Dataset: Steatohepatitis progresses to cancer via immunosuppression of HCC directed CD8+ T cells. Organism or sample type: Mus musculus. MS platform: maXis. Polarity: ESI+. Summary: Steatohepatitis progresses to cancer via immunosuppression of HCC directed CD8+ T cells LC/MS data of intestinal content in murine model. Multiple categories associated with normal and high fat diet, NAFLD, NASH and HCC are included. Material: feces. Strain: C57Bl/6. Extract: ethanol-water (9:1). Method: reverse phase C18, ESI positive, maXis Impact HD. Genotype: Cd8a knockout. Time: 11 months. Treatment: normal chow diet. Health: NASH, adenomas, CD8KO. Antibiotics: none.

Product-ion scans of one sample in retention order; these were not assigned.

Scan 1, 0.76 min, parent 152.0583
152.061:100 110.035:11 146.033:10 81.007:10 122.027:8 129.101:8 147.115:6 129.048:6 135.034:6 109.051:5 128.000:4

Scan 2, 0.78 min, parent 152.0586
152.060:100 137.032:16 135.040:12 134.087:9 110.032:8 147.115:8 128.987:7 130.964:7 81.030:7 134.964:6 146.031:6 128.021:5 148.028:5

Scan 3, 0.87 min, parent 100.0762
100.076:100 83.086:12 82.064:8

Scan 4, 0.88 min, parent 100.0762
100.076:100 84.083:11

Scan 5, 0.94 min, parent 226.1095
226.109:100 166.090:25 209.130:24 208.102:21 101.062:19 182.081:17 158.012:15 204.006:14 117.057:13 215.042:13 203.124:12 213.150:12 135.095:12 205.128:12 98.976:11 219.102:11 223.063:11 163.028:11 171.017:11 187.025:11 136.038:10 112.038:10

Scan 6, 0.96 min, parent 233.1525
233.153:100 132.102:20 215.140:12 187.151:10 86.094:9 182.091:9 225.017:8 160.075:7 216.111:7 134.076:7 133.105:6 187.030:6 201.124:6 228.944:6 223.959:5 84.042:5 190.956:5 167.040:5 226.994:5 170.083:5 96.082:4 189.001:4

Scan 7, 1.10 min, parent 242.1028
242.103:100 127.051:54 120.080:17 203.055:15 128.054:15 166.089:15 219.084:14 105.073:14 158.013:12 112.052:11 130.981:11 195.080:10 99.043:10 153.051:9 101.055:9 218.061:9 235.110:9 132.105:8 200.007:8 172.111:8 215.106:7 150.109:7

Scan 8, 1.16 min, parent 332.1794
166.088:100 120.081:64 167.091:15 173.132:12 171.151:9 121.088:9 169.100:6 201.125:6 147.076:6 96.047:5 209.098:4 201.077:4 220.097:4 186.854:4 330.167:4 314.311:4 306.050:4 180.134:4 271.136:3 163.013:3 218.133:3 323.178:3

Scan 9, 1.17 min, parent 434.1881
434.189:100 153.043:15 137.047:15 166.086:7 169.098:5 432.221:5 432.276:5 201.070:4 233.162:4 159.117:3 416.189:3 257.196:3 289.086:3 392.181:3 152.055:3 120.081:3 418.168:3 126.057:3 375.152:3 167.093:2 261.036:2 289.167:2

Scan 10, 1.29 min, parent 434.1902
434.189:100 166.092:9 201.075:9 323.160:8 153.040:7 392.185:6 159.029:6 169.101:5 257.201:5 122.062:5 392.115:5 432.170:5 432.280:5 159.061:4 141.104:4 152.058:4 120.084:4 272.157:4 132.099:4 267.180:4 269.091:3 303.073:3

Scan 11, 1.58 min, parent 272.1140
272.111:100 185.131:22 157.132:17 86.095:16 264.147:15 155.082:13 253.089:11 127.087:10 129.106:10 159.075:10 215.127:10 201.126:10 154.046:9 155.042:9 130.088:8 153.044:8 147.113:7 204.137:7 256.148:7 265.153:7 225.136:7 262.137:7

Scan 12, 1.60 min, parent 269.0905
153.043:100 120.045:11 251.143:8 117.057:7 120.081:6 250.159:5 84.081:5 267.153:4 121.044:4 136.076:4 181.051:4 258.154:3 173.097:3 127.086:3

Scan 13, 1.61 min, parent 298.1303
280.121:100 298.134:50 234.115:38 262.111:29 281.123:21 152.057:16 120.082:15 131.060:12 136.078:11 252.122:11 255.171:11 166.089:10 84.081:10 130.067:10 178.086:8 216.107:8 132.081:8 170.098:8 176.075:7 239.103:7 84.047:7 263.117:7

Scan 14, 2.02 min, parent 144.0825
144.082:100 117.069:6 115.060:4 99.105:3 88.037:2 99.046:2 128.105:2 116.055:1

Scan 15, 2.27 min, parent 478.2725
478.272:100 86.097:10 157.101:9 476.258:8 476.209:8 120.083:7 434.759:7 201.123:6 228.138:5 475.243:5 84.042:5 476.752:5 101.071:5 263.145:5 377.726:5 225.128:5 243.105:5 426.240:4 130.088:4 173.130:4 136.075:4 129.104:4

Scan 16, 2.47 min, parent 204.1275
204.127:100 136.062:70 129.103:15 120.079:14 169.125:9 182.119:8 195.140:8 188.083:7 130.098:7 147.117:7 95.075:6 132.106:6 158.011:6 141.100:5 158.100:5 84.078:5 111.072:5 137.058:5 143.128:5 154.075:5 157.056:5 134.048:4

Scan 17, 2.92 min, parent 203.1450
159.120:100 119.086:58 203.147:57 181.122:14 86.095:12 117.070:11 171.067:11 144.096:10 150.106:10 174.091:9 157.102:7 165.118:7 148.065:7 159.087:7 130.084:6 134.103:6 158.078:6 172.074:6 120.083:5 138.047:5 156.101:5 84.078:5

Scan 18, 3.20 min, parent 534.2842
534.284:100 120.084:42 86.097:41 432.724:28 129.105:26 532.318:21 532.287:19 136.074:18 210.130:18 532.240:18 215.141:17 156.079:17 532.779:17 531.330:16 173.132:16 187.150:15 531.803:15 187.117:14 338.152:14 244.105:13 531.640:13 229.123:12

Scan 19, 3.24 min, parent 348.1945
348.196:100 304.209:58 346.203:30 286.194:28 86.096:24 287.203:18 217.104:15 110.071:15 346.156:13 187.081:12 136.080:12 140.086:11 167.072:11 133.095:10 120.012:10 174.118:10 328.122:10 322.194:10 127.089:9 268.185:9 188.125:9 189.173:9

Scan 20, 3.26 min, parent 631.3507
631.353:100 86.096:31 629.352:25 213.162:24 185.166:23 120.082:22 629.308:20 629.835:19 129.104:18 200.148:17 628.307:16 173.094:16 439.203:15 136.077:14 286.149:14 84.080:13 201.122:13 228.135:13 341.212:13 147.046:13 628.375:12 215.141:12

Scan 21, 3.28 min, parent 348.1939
348.197:100 304.208:82 286.193:57 346.256:52 120.083:45 346.203:35 346.165:31 86.096:29 130.065:29 132.103:29 180.107:29 137.047:27 330.201:24 288.194:23 168.048:22 331.131:22 268.188:20 315.130:20 287.187:19 166.090:19 305.217:19 93.048:18

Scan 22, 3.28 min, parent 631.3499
631.349:100 129.105:31 629.327:30 629.359:29 628.841:26 213.158:23 120.083:21 628.655:17 215.142:16 628.997:16 84.082:15 628.329:15 438.237:14 136.077:13 184.071:12 621.806:12 326.244:12 185.173:12 173.096:11 286.140:11 218.097:11 628.254:11

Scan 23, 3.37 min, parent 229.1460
229.147:100 211.133:14 165.137:12 193.127:11 208.095:10 199.115:10 196.148:10 183.171:9 183.130:9 227.126:9 175.117:8 151.114:8 203.159:7 209.050:7 203.050:7 95.054:7 182.116:7 219.157:6 225.093:6 164.136:6 165.114:6 177.095:6

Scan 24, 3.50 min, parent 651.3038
651.299:100 649.338:54 204.073:42 648.701:38 648.339:37 649.377:37 649.274:34 647.832:33 337.121:28 264.126:28 206.119:26 339.137:26 635.259:26 86.097:26 645.827:25 239.119:25 129.105:23 197.128:23 337.073:23 377.215:23 175.121:22 120.082:22

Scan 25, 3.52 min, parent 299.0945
299.092:100 107.050:49 254.093:24 259.122:23 274.165:21 130.088:19 134.049:18 281.083:17 83.050:16 253.189:16 132.053:14 155.025:14 156.076:14 84.080:14 252.215:14 273.155:14 134.067:13 267.037:13 262.123:13 269.230:12 273.189:12 283.103:12

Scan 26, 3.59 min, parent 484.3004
484.305:100 482.293:20 86.097:14 156.080:13 120.081:9 129.103:8 110.072:8 438.303:7 481.312:5 185.165:5 293.212:5 233.167:4 201.125:4 481.217:4 464.202:4 287.194:4 464.340:4 214.159:4 292.147:4 324.204:4 147.116:3 265.154:3

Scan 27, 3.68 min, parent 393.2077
132.085:100 86.098:63 84.080:60 213.128:60 321.674:58 391.222:54 391.264:50 391.171:48 273.153:45 166.083:44 211.108:42 357.245:41 375.275:39 377.230:38 337.236:36 281.087:35 120.078:34 200.145:34 339.250:34 115.084:33 161.922:32 177.065:32

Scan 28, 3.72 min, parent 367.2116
367.209:100 365.187:19 365.238:17 351.084:14 347.183:12 225.066:12 349.220:12 221.061:10 330.189:10 320.188:10 295.166:10 277.167:9 323.102:9 264.193:9 120.085:9 138.065:8 302.102:8 296.187:8 349.189:8 245.119:8 348.193:7 182.126:7

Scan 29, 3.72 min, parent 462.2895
150.061:100 460.259:11 133.033:11 462.290:9 120.083:7 104.052:7 444.221:7 129.103:7 151.060:7 459.329:6 230.123:5 86.095:5 459.270:4 282.124:4 189.112:4 444.288:4 411.188:4 356.117:4 261.160:4 331.139:4 231.125:4 156.078:4

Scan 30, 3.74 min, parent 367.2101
367.210:100 365.281:22 351.088:16 185.130:15 365.700:14 322.178:13 365.202:13 203.110:12 151.077:12 169.103:11 234.105:10 365.174:10 351.206:10 277.214:10 163.078:10 188.118:10 349.095:10 137.101:9 201.078:9 210.044:9 331.205:9 325.197:9
